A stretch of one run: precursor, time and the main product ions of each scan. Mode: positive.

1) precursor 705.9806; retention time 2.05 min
[705.9802, 36]
[685.9699, 5]
[645.0121, 10]
[644.0085, 100]
[622.0285, 14]
[602.0216, 17]
[84.9617, 5]

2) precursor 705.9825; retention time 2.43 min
[705.9834, 28]
[685.9686, 5]
[646.0263, 4]
[645.0109, 13]
[644.0098, 100]
[643.9038, 4]
[622.0378, 9]
[602.0247, 13]

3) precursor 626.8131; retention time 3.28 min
[625.0408, 11]
[624.0339, 100]
[623.0323, 45]
[593.3328, 12]
[592.3321, 42]
[542.0103, 8]
[541.0056, 7]
[300.1273, 11]
[299.1245, 45]
[289.1392, 11]
[281.1129, 27]
[239.1004, 7]
[234.1449, 12]
[221.0894, 10]
[195.0766, 7]
[180.0655, 22]
[177.1029, 8]
[134.0603, 12]

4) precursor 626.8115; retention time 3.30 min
[625.0325, 9]
[624.0325, 100]
[623.0314, 50]
[593.3342, 8]
[592.3276, 21]
[542.0078, 11]
[541.0101, 10]
[331.1483, 10]
[313.1380, 8]
[300.1288, 7]
[299.1241, 68]
[289.1401, 13]
[281.1124, 30]
[239.0997, 8]
[221.0898, 13]
[195.0769, 10]
[180.0662, 22]
[134.0584, 10]

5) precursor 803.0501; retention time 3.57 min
[693.3287, 4]
[692.9985, 4]
[496.2077, 5]
[331.1514, 13]
[313.1373, 5]
[300.1269, 7]
[299.1241, 51]
[289.1395, 15]
[281.1132, 18]
[239.1025, 6]
[222.0746, 4]
[221.0918, 8]
[195.0749, 7]
[185.0758, 6]
[184.0729, 100]
[180.0665, 8]
[151.0860, 4]
[104.1075, 4]

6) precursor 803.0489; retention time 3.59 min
[801.4067, 4]
[693.3389, 4]
[331.1555, 8]
[313.1381, 5]
[300.1271, 7]
[299.1237, 66]
[289.1362, 9]
[281.1123, 20]
[239.1037, 8]
[222.0972, 4]
[222.0786, 4]
[221.0914, 7]
[195.0779, 5]
[185.0771, 7]
[184.0726, 100]
[180.0643, 10]
[138.0574, 4]
[104.1046, 4]

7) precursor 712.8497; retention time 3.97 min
[331.1512, 18]
[313.1397, 11]
[300.1235, 13]
[299.1227, 100]
[289.1405, 19]
[282.1131, 11]
[281.1152, 32]
[258.1141, 12]
[257.1127, 73]
[240.1328, 9]
[239.1002, 8]
[222.0872, 8]
[221.0913, 12]
[215.1016, 46]
[198.0731, 14]
[196.0933, 8]
[180.0640, 8]
[146.0823, 20]

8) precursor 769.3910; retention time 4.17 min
[609.3131, 7]
[589.3564, 16]
[331.1474, 35]
[313.1351, 10]
[300.1280, 15]
[299.1241, 91]
[289.1376, 24]
[281.1134, 25]
[258.1185, 11]
[257.1137, 100]
[239.1034, 9]
[221.0910, 7]
[215.1025, 41]
[197.0914, 7]
[180.0640, 10]
[146.0806, 12]
[128.0701, 9]
[112.0379, 6]

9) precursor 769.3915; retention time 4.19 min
[589.3580, 21]
[353.2263, 9]
[343.2346, 7]
[332.1511, 8]
[331.1451, 19]
[313.1398, 8]
[300.1305, 16]
[299.1251, 100]
[289.1385, 19]
[281.1108, 27]
[258.1155, 20]
[257.1120, 69]
[239.1014, 14]
[216.0966, 7]
[215.1028, 37]
[180.0670, 15]
[146.0806, 18]
[128.0695, 10]

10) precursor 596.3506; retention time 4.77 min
[596.3515, 7]
[594.3362, 17]
[593.3330, 31]
[471.2686, 9]
[470.2641, 33]
[469.2552, 18]
[468.2495, 19]
[346.1815, 7]
[345.1773, 40]
[344.1723, 100]
[343.1653, 46]

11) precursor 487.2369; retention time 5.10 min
[373.2638, 3]
[372.2608, 26]
[371.2581, 100]
[354.2521, 8]
[353.2481, 37]
[335.2369, 12]
[259.1689, 5]
[245.1497, 3]
[243.1750, 3]
[229.1587, 3]
[211.1474, 4]
[197.1328, 3]
[185.1304, 4]
[173.1304, 4]
[161.1290, 3]
[159.1174, 7]
[157.1003, 3]
[145.0993, 3]

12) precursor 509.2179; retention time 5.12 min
[507.2877, 11]
[506.3029, 5]
[483.2354, 6]
[481.2477, 7]
[464.2320, 5]
[463.2403, 8]
[445.2162, 4]
[430.2674, 14]
[429.2639, 31]
[427.2240, 4]
[413.2659, 19]
[412.2538, 21]
[411.2499, 100]
[355.2625, 7]
[185.1304, 4]
[184.0727, 49]
[159.1173, 6]
[147.1153, 7]

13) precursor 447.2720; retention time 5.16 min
[447.2749, 100]
[430.2603, 5]
[429.2567, 5]
[413.3141, 5]
[395.2897, 7]
[371.2598, 9]
[271.2049, 11]
[270.1999, 7]
[253.1940, 6]
[213.1649, 5]
[161.1325, 6]
[159.1161, 7]
[155.0862, 5]
[147.1182, 5]
[145.0984, 8]
[137.0489, 5]
[133.0995, 5]
[95.0864, 5]

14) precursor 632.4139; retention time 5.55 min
[632.4135, 100]
[483.2596, 8]
[466.2554, 10]
[465.2542, 28]
[463.2367, 10]
[448.2459, 15]
[447.2408, 50]
[446.2816, 7]
[445.2273, 12]
[429.2301, 20]
[411.2192, 7]
[410.2623, 7]
[373.2752, 26]
[356.2669, 23]
[355.2632, 73]
[337.2517, 10]
[159.1178, 11]
[147.1163, 8]

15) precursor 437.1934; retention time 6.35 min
[437.1960, 100]
[369.2735, 5]
[303.1183, 6]
[273.2207, 5]
[213.1588, 7]
[199.1456, 5]
[194.1191, 5]
[189.1286, 6]
[173.1327, 5]
[161.1322, 7]
[159.1134, 7]
[149.0975, 10]
[147.1148, 5]
[135.1171, 5]
[130.0667, 7]
[121.0996, 6]
[109.1016, 9]
[95.0865, 7]

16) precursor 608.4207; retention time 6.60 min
[605.3321, 8]
[467.2691, 9]
[450.2634, 14]
[449.2565, 41]
[448.2491, 10]
[447.2393, 22]
[432.2481, 5]
[431.2462, 25]
[429.2383, 12]
[414.2751, 5]
[413.2369, 5]
[411.2707, 6]
[359.2863, 8]
[358.2814, 23]
[357.2797, 100]
[355.2599, 5]
[339.2721, 6]
[175.1458, 6]

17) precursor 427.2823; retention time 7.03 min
[427.2841, 100]
[425.3421, 5]
[425.2598, 7]
[189.1635, 7]
[189.1300, 5]
[177.1631, 5]
[175.1470, 6]
[173.1260, 5]
[163.0785, 5]
[161.1327, 7]
[159.1172, 5]
[149.0947, 8]
[145.0621, 11]
[121.1016, 9]
[116.0332, 7]
[109.1013, 5]
[106.0495, 6]
[81.0711, 6]

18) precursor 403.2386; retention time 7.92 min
[403.2374, 72]
[389.2182, 16]
[388.2164, 45]
[387.2053, 24]
[374.1927, 31]
[373.1917, 100]
[359.1756, 21]
[347.1757, 35]
[345.1611, 21]
[333.1620, 16]
[332.1531, 16]
[228.1385, 73]
[214.1211, 22]
[213.1149, 31]
[202.1217, 54]
[188.1059, 84]
[174.0904, 49]
[173.0840, 22]

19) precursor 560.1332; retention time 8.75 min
[560.1332, 100]
[357.0764, 15]
[240.9176, 18]
[225.0574, 16]

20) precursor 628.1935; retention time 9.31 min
[429.0901, 8]
[372.1055, 10]
[371.1004, 26]
[359.0267, 23]
[357.0672, 18]
[356.0702, 32]
[355.0701, 100]
[341.0186, 8]
[300.0619, 14]
[299.0608, 37]
[297.0820, 10]
[286.0102, 9]
[285.0089, 29]
[281.0502, 16]
[266.9978, 13]
[225.0429, 24]
[223.0635, 49]
[73.0483, 7]

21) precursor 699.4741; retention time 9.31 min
[699.4792, 100]
[233.1732, 5]
[117.0908, 7]

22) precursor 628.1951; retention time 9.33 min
[429.0884, 9]
[371.1007, 21]
[360.0291, 8]
[359.0286, 22]
[357.0684, 17]
[356.0695, 33]
[355.0691, 100]
[300.0606, 13]
[299.0617, 48]
[286.0091, 14]
[285.0103, 36]
[281.0511, 17]
[266.9989, 12]
[225.0430, 27]
[224.0637, 12]
[223.0633, 62]
[149.0444, 10]
[73.0487, 11]

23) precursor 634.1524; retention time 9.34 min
[634.1531, 100]
[374.0980, 16]
[373.0960, 15]
[372.1033, 16]
[362.0274, 17]
[359.0647, 33]
[358.0669, 42]
[357.0691, 61]
[356.0682, 32]
[355.0692, 26]
[302.0600, 20]
[301.0620, 29]
[300.0616, 30]
[287.0104, 22]
[286.0075, 18]
[226.0599, 19]
[225.0627, 32]
[223.0625, 27]

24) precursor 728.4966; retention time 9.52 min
[728.4974, 100]
[175.1301, 10]
[140.0677, 7]
[117.0911, 9]

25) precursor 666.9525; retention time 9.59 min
[417.2468, 20]
[175.1328, 31]
[117.0930, 20]
[87.0445, 100]

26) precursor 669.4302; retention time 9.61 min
[669.4330, 100]
[647.4387, 5]
[646.9257, 7]
[646.4265, 8]
[87.0454, 13]

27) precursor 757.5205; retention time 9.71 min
[757.5229, 100]
[233.1753, 5]
[175.1336, 9]
[157.1040, 6]
[117.0932, 6]
[99.0817, 4]

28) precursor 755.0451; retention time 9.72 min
[371.2471, 24]
[233.1730, 42]
[186.1294, 33]
[175.1334, 57]
[117.0918, 100]

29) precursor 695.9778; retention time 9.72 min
[203.1277, 37]
[87.0442, 100]

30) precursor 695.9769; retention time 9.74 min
[203.1281, 30]
[117.0927, 20]
[87.0447, 100]

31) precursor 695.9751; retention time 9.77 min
[675.9657, 14]
[675.4509, 25]
[190.9030, 16]
[117.0899, 20]
[87.0451, 100]

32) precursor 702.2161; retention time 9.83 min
[699.4554, 16]
[698.9538, 33]
[698.4451, 12]
[429.0889, 24]
[371.0998, 33]
[360.0286, 15]
[359.0294, 44]
[357.0697, 21]
[356.0698, 37]
[355.0699, 100]
[341.0160, 12]
[300.0605, 12]
[299.0615, 51]
[285.0093, 31]
[281.0514, 20]
[225.0428, 16]
[224.0656, 12]
[223.0641, 49]

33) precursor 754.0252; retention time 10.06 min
[733.9907, 21]
[284.8184, 22]
[261.1701, 20]
[233.1732, 19]
[229.1446, 21]
[175.1345, 19]
[117.0929, 24]
[87.0446, 100]

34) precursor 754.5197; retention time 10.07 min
[751.4761, 9]
[733.5057, 9]
[261.1725, 12]
[229.1445, 10]
[203.1256, 10]
[200.1209, 21]
[175.1346, 12]
[117.0909, 15]
[87.0454, 100]

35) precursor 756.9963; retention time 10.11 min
[756.9964, 100]
[754.0260, 6]
[733.9888, 5]
[533.3278, 5]
[399.2368, 8]
[203.1286, 11]
[87.0447, 30]
[81.0314, 5]

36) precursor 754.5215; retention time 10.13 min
[751.4987, 22]
[734.0109, 19]
[117.0904, 25]
[87.0440, 100]

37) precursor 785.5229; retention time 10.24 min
[785.5156, 100]
[783.5376, 3]
[649.4177, 3]
[203.1295, 8]
[200.1197, 5]
[87.0443, 22]

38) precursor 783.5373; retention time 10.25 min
[765.4945, 13]
[319.2062, 14]
[233.1754, 17]
[203.1247, 39]
[200.1177, 15]
[87.0448, 100]

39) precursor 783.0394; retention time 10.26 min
[457.2708, 11]
[417.2472, 15]
[284.8141, 14]
[203.1286, 19]
[200.1226, 23]
[158.9639, 13]
[117.0933, 15]
[87.0443, 100]

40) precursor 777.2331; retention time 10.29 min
[445.1196, 11]
[430.0901, 13]
[429.0897, 28]
[373.0920, 9]
[371.1037, 38]
[360.0275, 10]
[359.0284, 33]
[357.0659, 14]
[356.0712, 30]
[355.0706, 100]
[341.0195, 9]
[301.0609, 9]
[299.0617, 44]
[297.0818, 15]
[285.0079, 24]
[281.0505, 18]
[223.0632, 44]
[149.0446, 9]

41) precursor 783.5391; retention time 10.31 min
[781.1899, 100]
[361.0195, 14]
[357.0685, 28]
[203.1274, 15]
[117.0907, 14]
[87.0448, 88]

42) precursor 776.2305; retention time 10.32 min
[446.1239, 9]
[445.1192, 9]
[429.0880, 17]
[372.1024, 9]
[371.1018, 26]
[360.0296, 11]
[359.0303, 32]
[357.0677, 18]
[356.0698, 38]
[355.0711, 100]
[341.0145, 14]
[301.0561, 9]
[299.0613, 42]
[297.0826, 11]
[285.0089, 22]
[281.0490, 13]
[223.0642, 33]
[87.0454, 10]

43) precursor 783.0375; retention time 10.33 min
[781.1828, 100]
[417.2463, 23]
[374.1022, 21]
[359.0659, 31]
[357.0665, 35]
[356.0698, 20]
[203.1284, 53]
[117.0928, 24]
[87.0450, 89]

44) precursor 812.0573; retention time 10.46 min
[203.1265, 58]
[117.0903, 56]
[87.0436, 100]

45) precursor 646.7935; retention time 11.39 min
[621.4242, 52]
[525.3492, 53]
[505.3337, 55]
[447.2963, 81]
[438.7983, 60]
[226.9510, 100]
[186.1269, 56]
[117.0909, 80]
[90.9759, 88]

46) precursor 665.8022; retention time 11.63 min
[663.4438, 8]
[505.3392, 6]
[331.2081, 6]
[294.9342, 6]
[226.9505, 100]
[226.9165, 6]
[186.1242, 8]
[175.1317, 8]
[158.9633, 61]
[117.0897, 6]
[90.9762, 12]

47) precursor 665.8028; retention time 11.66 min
[663.4276, 19]
[651.4653, 11]
[505.3296, 8]
[496.3328, 8]
[429.2862, 7]
[389.2571, 8]
[313.1935, 11]
[226.9511, 100]
[175.1322, 13]
[158.9646, 90]
[157.1239, 8]
[136.0636, 10]
[117.0916, 15]
[90.9793, 21]
[87.0454, 12]

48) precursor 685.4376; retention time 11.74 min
[685.4391, 100]
[682.4639, 5]
[668.1290, 5]
[666.7814, 6]
[226.9476, 14]
[216.9198, 6]
[158.9626, 12]

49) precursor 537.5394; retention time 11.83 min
[300.3086, 5]
[299.3069, 22]
[283.2838, 23]
[282.2793, 100]
[281.2948, 17]
[162.9977, 3]

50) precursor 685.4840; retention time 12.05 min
[683.4718, 22]
[389.2485, 28]
[243.9433, 31]
[226.9527, 100]
[216.9229, 20]
[203.1282, 26]
[175.1317, 18]
[175.0353, 20]
[158.9629, 48]
[117.0893, 24]
[107.9648, 23]

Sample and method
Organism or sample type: Mus musculus
Mass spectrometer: maXis
Study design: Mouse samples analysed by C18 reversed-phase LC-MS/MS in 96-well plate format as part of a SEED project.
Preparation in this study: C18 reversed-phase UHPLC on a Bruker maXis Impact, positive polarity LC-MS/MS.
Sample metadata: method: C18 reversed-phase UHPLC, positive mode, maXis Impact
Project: SEED - select analysis files
